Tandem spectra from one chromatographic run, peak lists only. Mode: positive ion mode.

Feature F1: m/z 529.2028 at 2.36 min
strong (>30%): 511.1955 349.1415 229.1014 332.1125 529.2031 258.1175
medium (5-30%): 144.0816 494.1714 512.2010 276.1273 296.1340 174.0907 350.1363 146.0561 501.0828 231.1457 159.0756 420.1302 137.0643 367.1357 201.0054 103.0402

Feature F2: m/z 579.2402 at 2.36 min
strong (>30%): 148.1144 561.2325 579.2387 315.1422 127.0402 176.1086
medium (5-30%): 381.1743 363.1594 345.1436 543.2342 577.1840 256.1174 287.1372 317.1500 186.1275 562.2176 577.1143 175.8576 448.0995 191.1173 257.0876 379.1566

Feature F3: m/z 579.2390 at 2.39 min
strong (>30%): 561.2351 543.2188 381.1734 148.1113 579.2410 176.1028 363.1616 315.1353
medium (5-30%): 544.2275 548.8004 127.0416 199.1292 238.1385 563.2145 164.1030 319.1654 381.1397 307.1077 271.1472 204.1302 461.9351 158.1057

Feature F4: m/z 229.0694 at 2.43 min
strong (>30%): 192.0612 147.0419 184.0039 131.0466 155.0795 143.9962 126.0565 173.0701 176.0454 226.0548 212.0983 175.0373 86.0977 145.0676 204.9652 201.0505 205.9607 224.0473 171.0231

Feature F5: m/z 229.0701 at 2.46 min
strong (>30%): 229.0709
medium (5-30%): 187.0375 199.0659 211.9884 86.0986 128.9488 187.0744 157.0159 163.9693 203.0666 146.0642 209.2183 159.0450 201.0559
weak (<5%): 138.0943 200.0868 221.0351 163.9395 207.0274

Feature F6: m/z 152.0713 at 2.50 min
strong (>30%): 152.0694 108.0450
medium (5-30%): 110.9775 135.0471 109.0498 128.0234 125.0739 105.0524 141.0323 129.9462 146.9999

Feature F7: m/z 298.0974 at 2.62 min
strong (>30%): 136.0627 298.0997
medium (5-30%): 164.0552 231.1003 163.0405 257.2455
weak (<5%): 177.9908 119.0342 141.1055 77.0395 99.0462 214.1258 75.0261 296.0550 254.9289 275.9952 266.1615 276.0611 263.0538 161.1043 278.9950 140.0845

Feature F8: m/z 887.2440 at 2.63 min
strong (>30%): 455.1170
medium (5-30%): 456.1226 293.0624
weak (<5%): 271.0862 668.6830 272.0858 452.1171 843.9885 887.2341 235.0598 455.0425 128.0453 525.1622 570.0293 290.0556 441.0715 289.0941 497.1483 738.2008 776.2324 241.0651 574.1800

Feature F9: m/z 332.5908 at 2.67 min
strong (>30%): 130.0514 149.0611 216.1127 315.1548 214.1177 246.0821 142.0880 219.0714 293.0945 260.1383 151.0928 146.0624 130.9638 194.9955 325.1387 163.0421 167.0565 244.0851 294.8116 314.0315 261.1278 275.0802

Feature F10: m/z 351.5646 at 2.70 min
strong (>30%): 181.0643 349.0545 237.0256 204.0528 314.0529 285.1073 294.0599 257.0717 287.0340 218.0482 241.0858 243.8380 144.1015 333.0432 238.0424 202.0455 115.0524 257.0084 196.0387 332.0769 121.0637 278.0422

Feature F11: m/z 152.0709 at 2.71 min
strong (>30%): 152.0733 108.0435
medium (5-30%): 134.0598 106.0668 110.0117 135.0403 82.0350 128.0253 128.9877
weak (<5%): 110.9765 146.9964

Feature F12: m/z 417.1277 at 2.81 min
strong (>30%): 220.0583
medium (5-30%): 221.0640 317.0726 326.0713 245.0537 202.0423 222.0701
weak (<5%): 217.0941 366.1344 118.0852 179.0399 162.0216 254.1039 368.2119 238.0711 415.1175 236.0902 192.0701 193.0521 415.1793 165.0598 406.2148

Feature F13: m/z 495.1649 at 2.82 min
strong (>30%): 136.0618 298.0976
medium (5-30%): 299.1003
weak (<5%): 137.0687 145.0315 300.0830 495.1651 298.0143 436.6523 493.2017 152.0706 437.1433 119.0372 180.0700 485.7107 259.1126 148.0827 299.0610 236.0165 484.1832 163.0390 239.0935

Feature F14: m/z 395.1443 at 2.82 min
strong (>30%): 180.0659
medium (5-30%): 152.0703 198.0763 108.0436 181.0706 134.0589
weak (<5%): 192.0690 199.0578 263.0757 137.0469 220.0610 230.0302 176.1119 168.0461 115.0597 136.0431 221.0858 337.1806 211.0660 215.0490 315.1282 317.0664

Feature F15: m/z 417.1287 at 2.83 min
strong (>30%): 220.0590
medium (5-30%): 317.0726 202.0500 222.0740 415.1329 149.0135 98.0325 219.9971 221.0638 326.0761
weak (<5%): 236.0509 401.2075 254.0532 327.0401 148.1126 173.0263 201.0109 383.0859 120.0553 309.0285 219.9053 318.0888

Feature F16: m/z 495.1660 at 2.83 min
strong (>30%): 298.0979 136.0621
medium (5-30%): 299.1006 137.0650
weak (<5%): 163.0433 119.0205 145.0365 283.1120 202.0943 169.0141 212.0772 315.1020 492.2042 384.1603 159.0547 220.0665 300.1052 385.1221 477.0948 487.8558 288.0919 201.0591

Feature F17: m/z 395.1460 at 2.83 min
strong (>30%): 180.0652 198.0807
medium (5-30%): 152.0708 270.0816 182.0792 108.0441 375.2325 152.0400 315.1389 393.0756 157.0193 303.1176 235.0857 373.7799 181.0627 217.1003 317.0720 375.1837 199.0617 232.0795 263.0749 272.1118

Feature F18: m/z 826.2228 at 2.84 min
strong (>30%): 826.2244 503.1622
medium (5-30%): 437.1519 808.2206 238.0735 772.1839 535.1248 259.1137 243.0435 194.0870 504.1685 742.1865 184.0956 164.0710 293.0993 630.2214 260.1159 664.1660 320.0761 809.2067 256.0793 506.1635

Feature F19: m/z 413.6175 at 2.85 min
strong (>30%): 220.0616 208.0617 356.1260 127.0358 118.0874 365.1390 184.0995 252.0839 180.0639 293.1018 142.0849 161.0721 142.0527 145.0484 277.0983 261.1341 198.0810 167.0468 313.1183 405.1982 411.1851 318.0753

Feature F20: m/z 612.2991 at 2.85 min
strong (>30%): 271.0822 612.2986
medium (5-30%): 260.1240 298.0957 136.0634 155.0832 243.0860 253.0717 171.1143 289.1040 127.0848 335.1713 434.1478 272.0765 455.1279 267.1244 193.0517 228.1351 271.0379 353.1860 519.2460 145.0502

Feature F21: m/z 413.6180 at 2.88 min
strong (>30%): 118.0881 177.0311 253.0914 347.1205 356.1335 203.0604 317.0693 293.0890 299.0727 300.1659 333.1320 243.0472 142.0327 142.0831 411.1472 404.0117 143.0479 156.1030 208.0592 366.1457 395.1678 96.0457

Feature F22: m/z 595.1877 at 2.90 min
strong (>30%): 271.0813
medium (5-30%): 253.0705 272.0861 235.0573 225.0747 193.0502 165.0561 169.0499 243.0861
weak (<5%): 181.0528 183.0555 223.0613 298.0995 592.1536 375.0349 208.0704 136.0608 212.0651 241.0844 272.2743 304.0471 484.7152

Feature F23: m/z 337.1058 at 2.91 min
strong (>30%): 337.1079
medium (5-30%): 317.0712 145.0469 199.1476 289.0566 183.0379 215.0436 217.0978 293.8629 316.0418 244.9519 273.1828 111.1149 174.0906 180.0657 84.0418 233.0026 243.0102 99.0438 139.1521 214.0098 136.0685

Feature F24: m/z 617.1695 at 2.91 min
strong (>30%): 617.1697 136.0640
medium (5-30%): 298.0992 287.9495 495.5348 300.1037 455.9834 293.0559 455.1113 353.0558 528.0209 343.0980 615.2584 247.9939 289.9913 344.1552 371.0633 310.0120 614.6315 145.0382 391.0679 446.9875

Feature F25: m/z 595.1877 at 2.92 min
strong (>30%): 271.0834 225.0753
medium (5-30%): 235.0630 253.0658 167.0346 211.0627 272.0400 136.0574 206.0872 243.0853 181.0580 368.0207 593.2458 298.0968 349.1232 525.1953 377.1532 165.0557 520.5443 295.1122 576.2440 241.0647

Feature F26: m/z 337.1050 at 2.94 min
strong (>30%): 337.1082
medium (5-30%): 264.9437 173.0735 204.0673 315.9616 209.0801 273.1230 152.0671 180.0704 298.0041 127.0408 259.1157 333.1774 168.9750 209.1030 242.0410 160.0724 260.0994 318.1695 327.1732 157.0729 318.2521

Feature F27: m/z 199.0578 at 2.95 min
strong (>30%): 199.0578
medium (5-30%): 180.0683 152.0710 153.1296 153.0779 149.0033 162.0532 101.0270 179.7928 158.0032
weak (<5%): 135.0687 176.0188

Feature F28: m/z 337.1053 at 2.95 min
strong (>30%): 337.1089
medium (5-30%): 236.0463 145.0506 179.0824 145.0747 141.0317 255.0519 290.0676 88.0775 99.0429 282.0695 254.0389 121.0866 163.0352 247.0176 136.0601 210.1164 245.1335 128.0424 318.1194 198.9866 199.0795

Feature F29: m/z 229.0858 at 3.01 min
strong (>30%): 229.0836
medium (5-30%): 193.0126 188.0385 148.0479 116.0779 138.0548 209.0663 145.0529 172.0510 180.1275 225.0204 109.1041 214.0673 219.0157 181.9762 97.9669 108.0445 145.9518
weak (<5%): 175.0283

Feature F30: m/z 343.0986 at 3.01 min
strong (>30%): 343.1017
medium (5-30%): 303.0839 113.0409 235.1226 341.0737 288.1815 208.1029 239.0414 320.0859 305.1530 141.0560 179.0271 317.0656 326.0860 331.2261 181.0749 191.0559 341.1274 316.1641 182.9901 185.0459 296.0323

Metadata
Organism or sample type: Mus musculus
Acquired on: Bruker impact HD (Q-TOF)
Preparation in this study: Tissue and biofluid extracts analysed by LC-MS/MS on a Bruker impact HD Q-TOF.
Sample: time: embryonic day 17.5; material: maternal liver; treatment: saline (vehicle control)
Project: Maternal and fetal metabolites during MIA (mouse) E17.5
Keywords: Microbiome, pregnancy, fetomaternal
